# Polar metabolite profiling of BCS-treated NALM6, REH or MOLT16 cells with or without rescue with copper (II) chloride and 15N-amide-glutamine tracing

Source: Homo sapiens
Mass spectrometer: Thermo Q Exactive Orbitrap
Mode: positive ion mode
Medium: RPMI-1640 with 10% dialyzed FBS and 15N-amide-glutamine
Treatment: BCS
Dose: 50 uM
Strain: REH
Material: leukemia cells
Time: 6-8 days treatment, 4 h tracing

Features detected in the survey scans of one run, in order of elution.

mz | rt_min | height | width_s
111.067 | 8.65 | 1.9e5 | 38
412.116 | 8.72 | 8.4e5 | 7
104.107 | 8.72 | 5.3e5 | 6
349.123 | 8.72 | 2.7e5 | 22
273.071 | 8.72 | 2.6e5 | 12
310.124 | 8.72 | 2.4e5 | 18
218.113 | 8.72 | 2.3e5 | 7
124.073 | 8.72 | 2.1e5 | 18
386.131 | 8.72 | 2.1e5 | 7
111.019 | 8.72 | 1.6e5 | 9
117.102 | 8.72 | 1.5e5 | 35
314.096 | 8.72 | 1.4e5 | 9
160.133 | 8.72 | 1.4e5 | 30
347.057 | 8.72 | 1.3e5 | 21
380.166 | 8.72 | 1.3e5 | 18
451.119 | 8.72 | 1.3e5 | 16
147.092 | 8.72 | 1.2e5 | 19
276.194 | 8.72 | 1.2e5 | 15
158.165 | 8.72 | 9.7e4 | 13
355.067 | 8.75 | 8.9e5 | 10
280.135 | 8.75 | 7.8e5 | 7
296.130 | 8.75 | 7.8e5 | 7
114.055 | 8.75 | 7.7e5 | 9
269.098 | 8.75 | 7.0e5 | 9
256.104 | 8.75 | 6.2e5 | 16
296.096 | 8.75 | 6.2e5 | 16
197.056 | 8.75 | 5.4e5 | 7
186.059 | 8.75 | 4.7e5 | 7
322.123 | 8.75 | 4.5e5 | 12
294.108 | 8.75 | 4.0e5 | 7
308.122 | 8.75 | 3.9e5 | 7
319.062 | 8.75 | 3.8e5 | 10
255.058 | 8.75 | 3.7e5 | 9
139.123 | 8.75 | 3.4e5 | 21
253.103 | 8.75 | 3.4e5 | 7
86.096 | 8.75 | 3.0e5 | 6
128.144 | 8.75 | 2.6e5 | 9
375.197 | 8.75 | 2.3e5 | 10
332.144 | 8.75 | 2.1e5 | 12
199.060 | 8.75 | 2.0e5 | 7
170.045 | 8.75 | 1.9e5 | 9
274.055 | 8.75 | 1.8e5 | 6
149.035 | 8.75 | 1.8e5 | 10
421.334 | 8.75 | 1.8e5 | 12
113.035 | 8.75 | 1.7e5 | 18
180.113 | 8.75 | 1.5e5 | 18
371.040 | 8.75 | 1.3e5 | 25
393.101 | 8.75 | 1.1e5 | 10
212.165 | 8.75 | 1.1e5 | 32
120.045 | 8.75 | 1.0e5 | 25
284.105 | 8.77 | 8.8e5 | 7
390.059 | 8.77 | 8.6e5 | 7
251.123 | 8.77 | 7.9e5 | 6
432.142 | 8.77 | 7.3e5 | 6
244.190 | 8.77 | 7.1e5 | 15
135.096 | 8.77 | 6.5e5 | 12
98.984 | 8.77 | 5.8e5 | 7
275.075 | 8.77 | 5.1e5 | 9
71.073 | 8.77 | 4.9e5 | 7
78.067 | 8.77 | 4.4e5 | 18
444.378 | 8.77 | 4.3e5 | 9
173.201 | 8.77 | 4.3e5 | 7
314.107 | 8.77 | 4.1e5 | 15
239.149 | 8.77 | 4.1e5 | 7
499.216 | 8.77 | 3.9e5 | 6
721.504 | 8.77 | 3.7e5 | 10
301.102 | 8.77 | 3.5e5 | 7
464.150 | 8.77 | 3.4e5 | 10
189.196 | 8.77 | 3.3e5 | 15
123.989 | 8.77 | 3.2e5 | 9
164.067 | 8.77 | 3.0e5 | 13
338.097 | 8.77 | 2.8e5 | 7
461.358 | 8.77 | 2.7e5 | 9
307.113 | 8.77 | 2.6e5 | 9
361.086 | 8.77 | 2.5e5 | 7
255.096 | 8.77 | 2.5e5 | 6
457.303 | 8.77 | 2.4e5 | 9
296.064 | 8.77 | 2.1e5 | 12
213.048 | 8.77 | 2.1e5 | 13
251.185 | 8.77 | 2.0e5 | 12
181.097 | 8.77 | 1.9e5 | 12
309.226 | 8.77 | 1.8e5 | 25
71.072 | 8.77 | 1.8e5 | 15
194.118 | 8.77 | 1.8e5 | 6
252.120 | 8.77 | 1.7e5 | 10
240.099 | 8.77 | 1.7e5 | 12
680.474 | 8.77 | 1.6e5 | 13
515.213 | 8.77 | 1.6e5 | 9
377.165 | 8.77 | 1.6e5 | 6
288.054 | 8.77 | 1.6e5 | 12
170.118 | 8.77 | 1.6e5 | 28
146.165 | 8.77 | 1.4e5 | 28
190.050 | 8.77 | 1.4e5 | 18
98.982 | 8.77 | 1.1e5 | 9
150.027 | 8.77 | 1.1e5 | 32
302.242 | 8.77 | 1.1e5 | 10
163.112 | 8.77 | 9.4e4 | 32
202.181 | 8.77 | 8.7e4 | 13
197.092 | 8.77 | 8.4e4 | 12
106.086 | 8.80 | 6.0e5 | 21
